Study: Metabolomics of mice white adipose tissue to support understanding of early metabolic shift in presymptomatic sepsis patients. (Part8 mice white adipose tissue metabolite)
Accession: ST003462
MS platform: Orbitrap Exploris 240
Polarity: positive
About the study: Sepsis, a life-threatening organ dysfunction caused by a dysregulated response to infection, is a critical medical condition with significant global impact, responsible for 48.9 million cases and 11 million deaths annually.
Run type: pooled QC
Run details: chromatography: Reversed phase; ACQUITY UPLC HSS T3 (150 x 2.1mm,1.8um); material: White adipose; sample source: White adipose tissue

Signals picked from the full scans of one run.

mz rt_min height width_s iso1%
144.983 0.09 7.4e4 5 -
79.956 0.17 6.9e5 26 -
81.954 0.19 3.1e5 26 -
173.029 0.19 2.4e5 22 -
97.966 0.20 1.1e5 37 -
96.982 0.21 3.0e5 31 -
98.980 0.21 1.3e5 32 -
258.901 0.21 1.1e5 39 -
157.018 0.21 8.8e4 29 -
159.013 0.24 7.4e5 32 -
136.986 0.25 9.4e4 39 -
158.017 0.27 7.8e4 32 -
114.066 0.42 7.3e4 4 -
118.086 0.45 8.5e5 4 -
400.800 0.46 2.1e5 48 -
114.066 0.49 8.7e4 4 -
431.819 0.53 2.0e5 41 -
132.958 0.58 6.1e5 25 -
114.066 0.58 8.4e4 15 -
118.086 0.64 8.7e5 7 -
418.811 0.66 1.3e5 50 -
89.964 0.68 7.7e5 17 -
462.825 0.79 1.7e5 36 -
89.964 0.85 7.8e5 22 3
114.066 0.87 8.2e4 10 -
176.972 0.88 2.3e5 46 -
118.966 0.89 1.1e5 43 -
172.992 0.90 1.9e5 49 -
112.112 0.91 5.8e5 5 5
204.220 0.91 5.7e5 3 15
449.078 0.91 3.8e5 3 20
259.143 0.91 3.0e5 3 -
297.115 0.91 2.5e5 3 -
217.239 0.91 2.2e5 3 -
85.089 0.91 1.7e5 3 -
256.134 0.91 1.4e5 3 -
296.117 0.91 1.3e5 3 -
329.096 0.91 1.2e5 3 -
309.141 0.91 1.1e5 3 -
301.152 0.91 1.1e5 3 -
453.075 0.91 1.0e5 3 -
302.140 0.91 9.8e4 3 -
162.956 0.91 8.0e4 22 -
261.138 0.91 7.8e4 3 -
71.073 0.91 7.4e4 3 -
439.049 0.91 7.0e4 3 -
69.045 0.92 3.1e5 17 -
158.962 0.92 8.3e4 19 -
208.087 0.96 6.3e5 3 -
75.092 0.96 3.9e5 4 -
210.085 0.96 2.9e5 3 -
147.163 0.96 2.3e5 4 -
119.959 0.96 1.9e5 9 -
246.090 0.96 1.8e5 5 -
118.086 0.97 8.6e5 8 -
114.091 0.97 2.8e5 6 -
160.181 0.97 8.1e4 5 -
90.971 0.97 7.7e4 42 -
248.090 0.98 4.1e5 5 6
74.096 0.98 2.9e5 23 -
80.049 1.00 2.5e5 32 -
248.900 1.01 6.4e5 3 4
102.970 1.01 6.0e5 3 -
148.976 1.01 6.0e5 3 -
216.951 1.01 5.7e5 3 -
232.928 1.01 5.3e5 3 -
86.993 1.01 4.7e5 3 11
101.008 1.01 4.2e5 3 15
116.986 1.01 4.0e5 3 -
214.918 1.01 3.6e5 2 -
234.961 1.01 3.2e5 3 -
132.998 1.01 2.7e5 3 -
230.890 1.01 2.4e5 3 -
218.984 1.01 1.5e5 3 -
250.939 1.01 1.5e5 2 -
68.982 1.01 1.4e5 2 -
266.911 1.01 1.4e5 4 -
114.988 1.01 1.3e5 3 -
232.923 1.01 1.3e5 4 22
134.996 1.01 1.2e5 3 -
121.016 1.01 1.2e5 3 -
249.949 1.01 1.1e5 3 -
120.020 1.01 1.1e5 3 -
346.908 1.01 1.0e5 2 -
474.829 1.01 1.0e5 3 -
490.806 1.01 9.7e4 6 -
88.953 1.01 9.4e4 3 -
362.883 1.01 9.3e4 3 -
247.916 1.01 9.0e4 3 -
378.858 1.01 8.2e4 3 -
86.009 1.01 8.1e4 3 -
151.009 1.01 7.5e4 3 -
218.948 1.01 7.2e4 2 -
89.107 1.02 6.1e5 3 -
125.953 1.02 7.5e4 3 -
86.096 1.05 6.8e5 3 -
627.201 1.05 9.6e4 4 -
261.037 1.06 4.5e5 5 -
116.071 1.06 3.5e5 3 -
70.065 1.06 8.6e4 4 -
134.069 1.07 4.7e5 3 -
83.060 1.07 3.8e5 5 -
113.084 1.07 3.1e5 4 -
168.919 1.07 1.2e5 3 -
155.079 1.07 1.2e5 3 -
142.948 1.08 8.2e5 3 -
169.095 1.08 5.8e5 3 -
191.077 1.08 5.4e5 3 -
174.009 1.08 5.0e5 3 -
304.895 1.08 4.9e5 3 -
207.051 1.08 4.7e5 3 -
298.187 1.08 4.5e5 3 -
320.868 1.08 4.0e5 3 -
236.907 1.08 2.7e5 3 -
156.042 1.08 2.4e5 3 -
176.007 1.08 2.3e5 3 -
305.001 1.08 1.7e5 3 -
336.842 1.08 1.4e5 3 -
276.871 1.08 1.3e5 2 -
275.208 1.08 1.3e5 3 -
140.068 1.08 7.9e4 4 -
196.878 1.09 7.8e5 2 -
283.019 1.09 4.2e5 4 12
120.966 1.09 3.7e5 3 -
335.074 1.09 2.5e5 5 -
298.993 1.09 1.6e5 3 -
84.911 1.09 1.4e5 3 -
357.056 1.09 1.2e5 3 -
124.937 1.09 7.3e4 3 -
112.896 1.11 7.5e5 3 -
96.922 1.11 6.3e5 3 -
275.053 1.11 4.0e5 3 -
164.008 1.11 2.0e5 3 -
297.035 1.11 1.4e5 3 -
127.039 1.11 9.3e4 5 -
225.016 1.11 8.4e4 4 -
130.086 1.12 8.5e5 5 5
142.026 1.12 4.7e5 4 -
98.984 1.12 4.0e5 3 -
133.097 1.12 3.4e5 3 -
243.026 1.12 3.2e5 4 -
241.031 1.12 2.5e5 3 -
205.155 1.12 2.2e5 3 -
109.028 1.12 2.0e5 3 -
84.081 1.12 1.9e5 5 -
253.008 1.12 1.7e5 3 -
223.075 1.12 1.5e5 3 -
115.087 1.12 1.4e5 2 -
107.930 1.12 1.3e5 3 -
181.071 1.12 1.3e5 3 -
107.053 1.12 1.2e5 3 -
97.028 1.12 1.1e5 3 -
195.003 1.12 1.1e5 3 -
129.102 1.12 9.4e4 5 -
134.045 1.13 8.2e5 3 4
169.986 1.13 7.1e5 3 -
88.039 1.13 5.1e5 3 -
412.113 1.13 3.7e5 3 -
185.960 1.13 3.7e5 3 -
161.128 1.13 3.6e5 3 -
87.055 1.13 3.1e5 2 -
173.021 1.13 3.0e5 3 -
116.034 1.13 2.5e5 3 -
191.139 1.13 2.4e5 2 -
74.024 1.13 1.6e5 3 -
309.166 1.13 1.3e5 3 -
143.049 1.13 7.2e4 3 -
118.086 1.14 8.5e5 3 -
86.096 1.14 7.9e5 3 5
251.037 1.14 6.9e5 2 -
108.011 1.14 4.9e5 3 -
308.938 1.14 4.9e5 3 -
222.029 1.14 4.7e5 3 -
196.968 1.14 4.0e5 4 -
185.071 1.14 3.9e5 3 -
109.076 1.14 3.9e5 3 -
420.931 1.14 3.8e5 2 -
273.969 1.14 3.7e5 2 -
125.000 1.14 3.5e5 3 -
163.978 1.14 2.8e5 3 -
275.171 1.14 2.8e5 3 -
325.001 1.14 2.6e5 2 -
157.074 1.14 1.7e5 3 -
337.019 1.14 1.4e5 3 -
114.066 1.14 1.2e5 13 -
429.970 1.14 8.1e4 3 -
127.019 1.14 8.1e4 3 -
252.144 1.14 7.9e4 7 -
335.022 1.15 4.0e5 3 -
290.100 1.15 3.6e5 3 -
218.150 1.15 3.1e5 4 -
385.962 1.15 1.8e5 3 -
304.956 1.15 1.5e5 3 -
283.998 1.15 1.4e5 3 -
197.952 1.15 1.2e5 3 -
175.144 1.16 8.4e5 3 -
216.063 1.16 7.0e5 3 -
84.044 1.16 4.4e5 16 -
92.016 1.16 2.2e5 3 -
198.053 1.16 1.9e5 3 -
